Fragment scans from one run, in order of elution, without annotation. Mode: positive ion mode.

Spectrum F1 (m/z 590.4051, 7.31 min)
{"masses": [126.131, 135.093, 146.110, 147.111, 155.083, 198.023, 259.841, 286.280, 314.274, 328.963, 337.101, 374.220, 392.199, 512.665, 570.462, 587.484, 587.760, 588.485],
 "heights": [61, 64, 79, 67, 79, 70, 70, 67, 64, 61, 61, 61, 61, 61, 100, 82, 64, 64]}

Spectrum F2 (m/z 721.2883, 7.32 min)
{"masses": [105.031, 106.035, 107.037, 111.043, 123.042, 166.091, 177.089, 178.092, 345.128, 377.196, 378.198, 379.199, 381.109, 423.197, 546.232, 599.282, 717.360, 718.368],
 "heights": [92, 25, 13, 13, 15, 9, 100, 36, 17, 20, 23, 27, 10, 9, 9, 32, 27, 15]}

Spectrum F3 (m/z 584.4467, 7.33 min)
{"masses": [133.084, 161.115, 177.110, 221.134, 265.164, 285.276, 286.279, 329.302, 353.211, 371.224, 372.232, 567.445, 568.447, 569.451, 581.361],
 "heights": [16, 5, 13, 11, 8, 9, 4, 8, 5, 15, 5, 100, 31, 12, 8]}

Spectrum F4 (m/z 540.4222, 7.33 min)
{"masses": [133.084, 177.110, 239.146, 285.274, 327.200, 328.202, 329.303, 523.419, 524.421, 525.422],
 "heights": [15, 11, 5, 9, 17, 5, 8, 100, 26, 5]}

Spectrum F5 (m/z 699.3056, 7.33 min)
{"masses": [104.913, 105.032, 111.042, 123.041, 163.075, 177.089, 178.094, 337.105, 343.152, 369.141, 377.194, 378.196, 379.201, 387.285, 445.227, 505.242, 577.296, 578.304],
 "heights": [8, 54, 30, 14, 18, 100, 26, 15, 13, 8, 89, 28, 13, 9, 8, 11, 16, 11]}

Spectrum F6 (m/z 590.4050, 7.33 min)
{"masses": [133.084, 167.017, 223.106, 226.986, 245.062, 247.123, 253.183, 277.127, 335.184, 337.103, 383.332, 410.355, 411.356, 445.290, 555.380, 565.419, 568.335, 578.318],
 "heights": [90, 83, 63, 70, 70, 70, 70, 73, 73, 60, 77, 70, 100, 63, 63, 67, 67, 63]}

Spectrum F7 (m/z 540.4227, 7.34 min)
{"masses": [133.084, 177.109, 221.136, 239.146, 285.275, 327.198, 329.303, 523.418, 524.421, 525.421],
 "heights": [14, 17, 7, 5, 10, 21, 11, 100, 33, 6]}

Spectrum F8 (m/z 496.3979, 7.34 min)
{"masses": [133.083, 177.090, 177.111, 221.135, 283.174, 285.277, 329.300, 392.349, 479.391, 480.396, 481.400],
 "heights": [15, 5, 16, 10, 27, 16, 12, 5, 100, 37, 8]}

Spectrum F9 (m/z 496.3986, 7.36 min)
{"masses": [133.084, 177.110, 283.173, 285.276, 329.306, 479.392, 480.392, 481.396],
 "heights": [25, 9, 22, 17, 6, 100, 27, 6]}

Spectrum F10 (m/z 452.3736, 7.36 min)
{"masses": [133.086, 141.113, 151.095, 177.109, 197.224, 198.228, 221.140, 239.146, 240.146, 285.272, 370.294, 413.378, 435.366, 436.367],
 "heights": [12, 4, 8, 11, 5, 5, 5, 33, 4, 9, 4, 5, 100, 30]}

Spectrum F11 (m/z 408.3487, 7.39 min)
{"masses": [107.070, 127.146, 133.084, 151.093, 177.110, 195.121, 196.120, 285.275, 391.338, 392.340, 393.341],
 "heights": [5, 5, 18, 5, 14, 50, 7, 5, 100, 25, 4]}

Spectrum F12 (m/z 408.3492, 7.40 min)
{"masses": [107.066, 133.084, 177.110, 195.121, 196.123, 251.044, 285.277, 347.310, 391.340, 392.343, 393.340],
 "heights": [5, 21, 9, 38, 5, 5, 8, 4, 100, 33, 5]}

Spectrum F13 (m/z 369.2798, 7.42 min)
{"masses": [135.109, 163.079, 164.068, 205.142, 267.049, 326.275, 331.261, 353.302, 366.149, 367.141, 367.199],
 "heights": [35, 29, 29, 31, 37, 35, 34, 34, 23, 100, 26]}

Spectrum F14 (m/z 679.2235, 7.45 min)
{"masses": [337.102, 338.105, 365.133, 366.138],
 "heights": [61, 13, 100, 25]}

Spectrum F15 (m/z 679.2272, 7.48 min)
{"masses": [337.102, 338.105, 339.104, 365.132, 366.137],
 "heights": [57, 12, 6, 100, 23]}

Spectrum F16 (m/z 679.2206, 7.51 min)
{"masses": [337.102, 338.106, 365.134, 366.135, 367.139],
 "heights": [65, 14, 100, 23, 11]}

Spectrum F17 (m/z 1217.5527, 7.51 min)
{"masses": [185.114, 201.110, 227.163, 354.682, 377.196, 399.895, 401.210, 431.313, 493.240, 511.761, 532.829, 559.288, 589.256, 745.339, 746.337, 945.438, 1101.544, 1214.707],
 "heights": [53, 55, 61, 63, 100, 55, 76, 58, 63, 63, 71, 55, 71, 82, 68, 61, 61, 63]}

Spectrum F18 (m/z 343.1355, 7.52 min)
{"masses": [105.032, 120.986, 121.063, 149.096, 163.074, 164.077, 164.991, 221.150, 240.227, 263.081, 267.264, 281.246, 311.111, 341.180, 341.258],
 "heights": [55, 5, 5, 4, 100, 21, 5, 5, 4, 4, 4, 4, 4, 4, 14]}

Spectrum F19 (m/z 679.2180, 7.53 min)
{"masses": [337.103, 338.104, 365.133, 366.137, 367.136],
 "heights": [41, 11, 100, 18, 7]}

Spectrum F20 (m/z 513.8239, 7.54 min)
{"masses": [131.064, 147.116, 163.145, 175.014, 177.089, 230.148, 247.233, 309.278, 310.282, 337.113, 499.241, 502.857, 503.358, 504.720, 505.330, 505.834, 511.370, 511.872],
 "heights": [8, 7, 8, 8, 13, 7, 9, 100, 15, 8, 10, 31, 30, 10, 27, 11, 31, 17]}

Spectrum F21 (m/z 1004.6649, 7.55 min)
{"masses": [107.048, 115.071, 223.008, 282.187, 309.279, 310.277, 329.202, 365.129, 493.249, 521.345, 573.823, 603.327, 634.699, 669.432, 686.374, 987.680, 988.696, 1001.646],
 "heights": [10, 12, 12, 13, 100, 19, 10, 18, 11, 13, 12, 18, 11, 12, 11, 15, 12, 14]}

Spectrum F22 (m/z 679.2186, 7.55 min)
{"masses": [337.103, 338.106, 365.133, 366.136],
 "heights": [48, 7, 100, 26]}

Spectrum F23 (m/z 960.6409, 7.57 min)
{"masses": [121.101, 135.089, 148.121, 177.109, 275.201, 309.276, 310.279, 311.286, 315.029, 337.255, 338.106, 348.910, 364.203, 365.132, 439.232, 751.255, 896.907, 959.001],
 "heights": [28, 14, 14, 13, 16, 100, 38, 19, 16, 14, 21, 14, 17, 27, 18, 14, 14, 15]}

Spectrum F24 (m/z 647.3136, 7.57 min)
{"masses": [107.087, 149.059, 227.175, 230.142, 239.083, 278.921, 298.168, 313.292, 337.102, 338.102, 363.202, 366.137, 457.331, 461.256, 527.391, 528.384, 637.015, 645.386],
 "heights": [8, 6, 7, 7, 7, 6, 6, 6, 100, 9, 6, 7, 6, 6, 13, 8, 8, 7]}

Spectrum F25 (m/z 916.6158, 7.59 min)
{"masses": [229.926, 246.920, 247.931, 309.276, 310.279, 319.932, 321.929, 339.939, 341.936, 411.939, 453.947, 563.972, 565.959, 655.970, 657.968, 677.977, 789.986, 899.623],
 "heights": [12, 12, 30, 100, 27, 26, 32, 15, 15, 12, 19, 15, 33, 14, 24, 58, 90, 24]}

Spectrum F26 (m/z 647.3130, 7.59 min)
{"masses": [133.082, 149.057, 191.184, 203.993, 283.115, 307.140, 337.102, 338.104, 364.951, 365.133, 373.286, 391.283, 426.332, 483.377, 500.832, 527.388, 543.376, 645.458],
 "heights": [5, 5, 5, 5, 7, 6, 100, 11, 5, 6, 6, 5, 5, 9, 5, 9, 6, 5]}

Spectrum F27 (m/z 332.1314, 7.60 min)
{"masses": [105.032, 106.032, 149.058, 150.059, 151.060],
 "heights": [19, 6, 100, 12, 6]}

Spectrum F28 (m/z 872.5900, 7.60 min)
{"masses": [117.089, 121.096, 122.078, 133.087, 136.117, 165.160, 183.112, 279.821, 309.276, 310.281, 317.210, 365.129, 366.118, 595.348, 788.516, 838.808, 855.605, 856.598],
 "heights": [6, 7, 7, 12, 8, 7, 7, 8, 100, 32, 7, 7, 7, 9, 7, 8, 21, 7]}

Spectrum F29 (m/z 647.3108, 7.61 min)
{"masses": [106.036, 125.097, 142.939, 237.065, 239.081, 265.107, 281.134, 295.144, 302.170, 309.129, 323.180, 337.102, 338.104, 425.342, 518.267, 527.389, 528.389, 568.459],
 "heights": [6, 6, 8, 6, 10, 8, 6, 6, 9, 11, 6, 100, 8, 10, 6, 17, 9, 8]}

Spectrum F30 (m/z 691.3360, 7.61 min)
{"masses": [115.071, 179.080, 187.145, 189.054, 221.153, 239.080, 251.036, 337.101, 338.933, 349.207, 365.135, 457.361, 528.387, 571.415, 572.412, 573.412, 617.803, 655.289],
 "heights": [25, 27, 28, 24, 24, 49, 25, 24, 27, 25, 31, 25, 27, 100, 62, 25, 25, 28]}

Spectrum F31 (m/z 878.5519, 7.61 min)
{"masses": [105.033, 121.061, 132.980, 139.116, 146.091, 149.059, 179.072, 189.133, 233.171, 241.066, 353.194, 365.137, 555.320, 874.632, 875.400, 875.562, 875.647, 876.636],
 "heights": [90, 67, 67, 100, 73, 67, 77, 83, 80, 90, 70, 100, 73, 73, 80, 77, 77, 90]}

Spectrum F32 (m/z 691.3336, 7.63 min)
{"masses": [119.089, 124.076, 146.098, 195.099, 197.149, 222.103, 242.987, 260.171, 283.112, 310.084, 347.252, 366.179, 571.413, 572.419, 573.433, 591.435, 675.384, 689.451],
 "heights": [16, 14, 15, 15, 14, 18, 14, 14, 17, 15, 27, 18, 100, 81, 15, 14, 19, 14]}

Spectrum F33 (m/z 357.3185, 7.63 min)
{"masses": [105.032, 123.115, 135.117, 143.103, 163.073, 163.150, 177.164, 181.158, 205.189, 209.188, 219.212, 223.202, 228.207, 303.302, 321.312, 355.278],
 "heights": [34, 6, 4, 5, 100, 6, 7, 5, 5, 5, 5, 5, 4, 5, 12, 9]}

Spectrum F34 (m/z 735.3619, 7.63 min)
{"masses": [117.091, 135.112, 207.032, 298.944, 315.125, 331.174, 354.162, 377.272, 379.319, 416.325, 433.107, 435.303, 577.272, 615.442, 616.441, 634.463, 635.465, 697.419],
 "heights": [23, 21, 22, 19, 21, 23, 21, 25, 25, 22, 20, 24, 22, 100, 57, 26, 35, 23]}

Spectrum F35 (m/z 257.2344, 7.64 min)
{"masses": [95.082, 103.075, 109.099, 117.090, 121.100, 122.102, 132.978, 149.130, 153.126, 159.132, 163.073, 172.138, 173.154, 177.161, 215.198, 219.209, 230.226, 255.114],
 "heights": [44, 100, 63, 68, 71, 32, 30, 53, 30, 49, 30, 30, 82, 36, 37, 50, 32, 32]}

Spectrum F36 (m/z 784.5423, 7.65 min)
{"masses": [121.103, 124.077, 133.085, 166.127, 177.108, 225.112, 235.091, 291.270, 309.276, 310.284, 337.108, 369.237, 373.163, 405.809, 518.838, 767.547, 768.549, 781.404],
 "heights": [7, 7, 6, 7, 6, 6, 6, 6, 100, 37, 6, 7, 7, 7, 7, 22, 8, 7]}

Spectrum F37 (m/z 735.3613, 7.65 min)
{"masses": [124.083, 217.197, 219.132, 284.181, 287.165, 337.189, 505.394, 570.366, 571.420, 615.441, 616.446, 631.422, 633.452, 634.451, 635.465, 656.501, 733.441, 733.616],
 "heights": [13, 13, 14, 13, 13, 15, 13, 13, 21, 100, 30, 16, 22, 30, 15, 14, 17, 20]}

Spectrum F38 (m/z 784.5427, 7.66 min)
{"masses": [135.114, 178.105, 265.159, 309.275, 310.276, 321.160, 353.220, 367.150, 388.009, 388.170, 471.025, 485.361, 767.555, 768.542, 768.576, 781.439, 782.430, 782.471],
 "heights": [12, 8, 9, 100, 20, 9, 9, 10, 8, 8, 9, 9, 21, 10, 12, 16, 10, 11]}

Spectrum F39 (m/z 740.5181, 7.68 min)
{"masses": [164.050, 175.069, 175.133, 177.110, 274.182, 277.137, 279.226, 309.192, 309.276, 310.279, 337.106, 582.336, 643.428, 723.518, 724.524, 736.505, 737.437, 738.393],
 "heights": [10, 8, 7, 9, 9, 10, 9, 12, 100, 24, 17, 8, 10, 32, 20, 8, 10, 13]}

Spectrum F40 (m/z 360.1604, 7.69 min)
{"masses": [105.032, 163.073, 164.075],
 "heights": [36, 100, 12]}

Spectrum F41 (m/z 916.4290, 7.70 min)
{"masses": [105.032, 123.044, 177.089, 178.091, 229.920, 321.929, 377.194, 431.940, 433.945, 453.947, 545.231, 545.955, 563.958, 565.959, 577.300, 657.970, 677.977, 789.992],
 "heights": [45, 14, 100, 20, 11, 18, 43, 13, 12, 11, 14, 11, 13, 27, 13, 15, 28, 42]}

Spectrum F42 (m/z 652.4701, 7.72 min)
{"masses": [309.274, 310.279, 311.288, 337.102, 338.104, 365.125, 441.355, 650.423],
 "heights": [23, 10, 4, 100, 24, 4, 5, 5]}

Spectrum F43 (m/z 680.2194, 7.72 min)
{"masses": [337.102, 338.103, 365.133, 366.136, 367.140],
 "heights": [47, 9, 100, 23, 7]}

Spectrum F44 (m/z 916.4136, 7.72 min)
{"masses": [105.031, 177.089, 247.925, 250.914, 317.937, 321.926, 341.938, 377.196, 433.942, 451.950, 453.946, 543.950, 545.957, 565.961, 655.970, 657.970, 677.978, 789.993],
 "heights": [28, 38, 35, 21, 22, 42, 22, 22, 21, 22, 22, 23, 37, 40, 27, 34, 95, 100]}

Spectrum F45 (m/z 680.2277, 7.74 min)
{"masses": [337.102, 338.104, 365.133, 366.136, 367.138],
 "heights": [72, 9, 100, 26, 4]}

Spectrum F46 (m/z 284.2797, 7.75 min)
{"masses": [95.085, 96.089, 97.098, 109.098, 123.111, 135.117, 137.140, 149.128, 163.144, 167.139, 177.164, 179.173, 195.173, 205.196, 213.180, 247.241, 255.002, 272.700],
 "heights": [33, 34, 33, 51, 52, 75, 32, 56, 43, 49, 34, 30, 39, 77, 44, 100, 30, 32]}

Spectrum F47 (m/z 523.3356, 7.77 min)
{"masses": [111.113, 133.086, 142.084, 162.075, 164.042, 217.159, 224.116, 227.193, 265.159, 309.272, 309.692, 310.281, 317.132, 366.149, 370.437, 484.282, 503.809, 521.211],
 "heights": [14, 12, 14, 13, 14, 12, 16, 12, 12, 13, 13, 17, 20, 12, 12, 13, 13, 100]}

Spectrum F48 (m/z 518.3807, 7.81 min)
{"masses": [125.097, 171.100, 177.090, 178.093, 201.152, 227.128, 228.132, 243.116, 245.136, 246.142, 309.278, 313.273, 314.270, 365.138, 377.192, 481.352, 483.366, 484.365],
 "heights": [13, 12, 20, 12, 8, 62, 12, 19, 100, 23, 11, 74, 17, 9, 9, 17, 49, 23]}

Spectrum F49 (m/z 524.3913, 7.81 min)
{"masses": [93.066, 97.074, 131.103, 156.179, 205.105, 249.143, 283.178, 293.711, 393.027, 479.388, 480.383, 498.397, 502.249, 508.434, 521.211, 521.338, 521.403, 522.212],
 "heights": [23, 21, 19, 21, 21, 20, 50, 22, 21, 51, 28, 22, 20, 22, 100, 38, 21, 28]}

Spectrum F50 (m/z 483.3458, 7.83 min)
{"masses": [96.970, 105.035, 112.085, 141.109, 142.120, 159.087, 171.100, 187.091, 239.236, 240.240, 283.172, 285.134, 289.079, 297.080, 435.373, 436.372, 443.902, 467.361],
 "heights": [54, 29, 26, 100, 29, 33, 48, 27, 38, 27, 42, 27, 29, 29, 29, 33, 27, 40]}

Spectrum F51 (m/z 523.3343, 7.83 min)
{"masses": [105.034, 123.075, 177.093, 191.104, 227.178, 228.123, 279.236, 287.249, 311.163, 312.174, 479.396, 480.400, 485.366, 486.378, 498.495, 508.425, 521.213, 521.342],
 "heights": [12, 11, 10, 10, 10, 15, 11, 11, 18, 13, 12, 13, 19, 10, 13, 11, 92, 100]}

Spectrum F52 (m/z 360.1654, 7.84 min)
{"masses": [105.032, 106.033, 163.073, 164.076],
 "heights": [22, 5, 100, 18]}

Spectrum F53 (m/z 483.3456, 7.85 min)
{"masses": [112.085, 125.094, 141.110, 171.099, 189.110, 227.126, 228.129, 239.146, 239.236, 283.173, 374.331, 435.369, 436.376, 437.368, 480.386, 481.337, 481.365, 481.396],
 "heights": [15, 52, 28, 63, 54, 100, 19, 48, 50, 21, 15, 69, 18, 18, 37, 22, 21, 15]}

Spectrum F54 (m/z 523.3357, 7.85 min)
{"masses": [112.039, 123.040, 134.067, 145.093, 174.962, 177.117, 246.143, 293.030, 299.260, 327.202, 357.346, 365.129, 485.369, 507.404, 520.773, 520.845, 521.213, 521.339],
 "heights": [14, 11, 10, 11, 13, 12, 12, 12, 10, 18, 11, 11, 17, 21, 11, 14, 100, 18]}

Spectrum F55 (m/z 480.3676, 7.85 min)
{"masses": [97.101, 133.083, 139.151, 141.112, 171.044, 176.905, 205.111, 221.215, 227.130, 239.148, 281.153, 285.273, 326.232, 337.120, 435.364, 436.361, 445.802, 465.392],
 "heights": [26, 25, 19, 15, 17, 14, 17, 22, 28, 17, 17, 22, 15, 15, 100, 22, 17, 15]}

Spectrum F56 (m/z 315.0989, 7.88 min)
{"masses": [105.031, 137.027, 149.025, 149.058, 150.062, 155.006, 162.128, 177.090, 178.094, 221.984, 234.037, 245.152, 269.890, 304.702, 313.157, 313.278],
 "heights": [23, 9, 10, 100, 18, 8, 8, 12, 7, 10, 8, 7, 9, 9, 17, 5]}

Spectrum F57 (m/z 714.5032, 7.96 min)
{"masses": [105.034, 115.071, 117.052, 133.087, 177.097, 178.087, 178.108, 195.147, 295.182, 308.228, 323.259, 337.094, 343.316, 377.197, 428.753, 540.424, 695.273, 711.546],
 "heights": [50, 30, 27, 32, 35, 27, 27, 32, 35, 30, 27, 100, 30, 43, 28, 32, 42, 28]}

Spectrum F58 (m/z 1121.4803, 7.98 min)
{"masses": [105.032, 111.041, 177.090, 178.092, 183.100, 255.154, 377.190, 378.201, 545.232, 599.283, 745.340, 746.343, 778.402, 799.390, 800.385, 1116.572, 1117.568, 1118.581],
 "heights": [47, 29, 97, 29, 37, 39, 23, 22, 67, 41, 100, 34, 28, 35, 44, 27, 83, 27]}

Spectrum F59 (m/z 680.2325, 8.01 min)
{"masses": [337.103, 338.107, 365.133, 366.137, 367.139],
 "heights": [61, 7, 100, 25, 4]}

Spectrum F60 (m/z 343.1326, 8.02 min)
{"masses": [105.031, 106.035, 117.065, 163.074, 164.077, 165.085, 173.005, 209.157, 250.048, 281.206, 341.250],
 "heights": [45, 10, 5, 100, 18, 4, 4, 4, 5, 5, 5]}

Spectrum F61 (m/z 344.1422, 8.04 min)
{"masses": [105.032, 157.087, 163.073, 164.078, 261.102, 289.177, 325.281, 327.078],
 "heights": [38, 5, 100, 13, 4, 6, 4, 6]}

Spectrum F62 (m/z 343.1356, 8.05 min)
{"masses": [105.032, 106.037, 163.073, 164.076, 165.086, 169.087, 226.214, 283.080, 283.190, 327.067, 341.262],
 "heights": [37, 8, 100, 20, 5, 4, 4, 5, 5, 4, 5]}

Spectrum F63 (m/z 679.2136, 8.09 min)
{"masses": [337.102, 338.107, 365.134, 366.137],
 "heights": [52, 6, 100, 21]}

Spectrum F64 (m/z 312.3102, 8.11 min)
{"masses": [105.030, 130.125, 141.069, 141.159, 149.056, 155.107, 169.198, 248.905, 257.168, 277.216, 281.687, 293.200, 298.154],
 "heights": [27, 15, 18, 13, 100, 14, 18, 13, 18, 14, 19, 14, 14]}

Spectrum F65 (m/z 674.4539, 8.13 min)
{"masses": [105.030, 125.092, 157.081, 213.109, 227.124, 228.131, 245.012, 337.101, 365.133, 366.152, 383.204, 384.233, 401.213, 469.351, 483.364, 639.448, 640.446, 657.450],
 "heights": [17, 18, 16, 27, 50, 12, 10, 77, 100, 15, 37, 10, 78, 35, 21, 44, 19, 14]}

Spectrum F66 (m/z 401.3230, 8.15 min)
{"masses": [105.066, 111.073, 123.080, 143.007, 173.136, 182.956, 183.115, 187.145, 199.070, 201.110, 225.159, 255.192, 283.120, 291.262, 333.243, 341.158, 383.340, 399.304],
 "heights": [43, 39, 36, 48, 36, 46, 45, 38, 66, 41, 38, 38, 36, 73, 36, 38, 55, 100]}

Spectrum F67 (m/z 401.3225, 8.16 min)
{"masses": [109.100, 111.119, 123.079, 128.059, 134.099, 143.102, 159.115, 173.089, 177.126, 195.116, 199.071, 229.154, 275.184, 291.268, 367.241, 376.770, 383.332, 399.304],
 "heights": [28, 43, 30, 28, 29, 28, 29, 28, 38, 30, 26, 28, 28, 88, 42, 28, 47, 100]}

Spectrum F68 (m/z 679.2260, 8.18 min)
{"masses": [337.103, 338.104, 365.134, 366.138, 367.137],
 "heights": [58, 16, 100, 26, 5]}

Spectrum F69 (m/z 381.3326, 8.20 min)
{"masses": [105.068, 123.117, 124.112, 130.071, 131.083, 133.101, 145.098, 159.113, 166.165, 201.162, 207.211, 234.064, 248.237, 255.215, 261.258, 263.262, 275.279, 312.287],
 "heights": [100, 41, 44, 46, 66, 100, 58, 90, 41, 69, 63, 42, 69, 41, 61, 42, 80, 41]}

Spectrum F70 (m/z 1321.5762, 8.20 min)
{"masses": [105.031, 177.094, 183.101, 402.220, 461.222, 477.233, 536.848, 645.301, 674.446, 677.129, 745.336, 799.368, 837.404, 1200.583, 1256.404, 1316.771, 1317.652, 1318.678],
 "heights": [53, 100, 61, 53, 55, 61, 53, 53, 68, 53, 74, 53, 53, 76, 53, 58, 55, 61]}

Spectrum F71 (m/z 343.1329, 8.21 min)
{"masses": [105.032, 106.036, 107.037, 122.925, 149.127, 163.074, 164.077, 173.094, 239.150, 242.142, 267.271, 306.363, 311.230, 325.188, 327.073, 327.185, 328.212, 341.266],
 "heights": [48, 8, 5, 4, 5, 100, 25, 5, 4, 6, 5, 5, 6, 5, 7, 5, 7, 5]}

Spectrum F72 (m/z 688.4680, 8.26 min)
{"masses": [107.083, 125.094, 153.088, 171.104, 227.125, 228.127, 365.129, 397.220, 398.221, 415.230, 416.235, 483.365, 484.368, 653.459, 654.464, 655.468, 672.467, 686.503],
 "heights": [17, 23, 9, 8, 77, 24, 8, 93, 20, 100, 25, 78, 26, 66, 17, 8, 10, 10]}

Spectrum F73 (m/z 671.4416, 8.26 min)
{"masses": [97.099, 107.085, 125.094, 171.097, 213.111, 227.125, 228.127, 245.138, 397.218, 398.221, 415.231, 416.242, 483.362, 484.373, 653.459, 654.470, 668.485, 669.501],
 "heights": [13, 7, 23, 15, 7, 56, 12, 10, 100, 26, 82, 11, 51, 14, 44, 19, 13, 8]}

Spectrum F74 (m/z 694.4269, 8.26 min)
{"masses": [97.098, 107.087, 125.093, 163.109, 164.147, 196.855, 218.021, 285.866, 365.146, 366.133, 377.202, 381.110, 420.273, 425.330, 485.380, 656.471, 677.470, 692.732],
 "heights": [50, 50, 100, 48, 48, 48, 61, 66, 82, 80, 48, 91, 50, 48, 48, 55, 64, 50]}

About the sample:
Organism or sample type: Homo sapiens
Acquired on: maXis
Material: skin swab
Dataset: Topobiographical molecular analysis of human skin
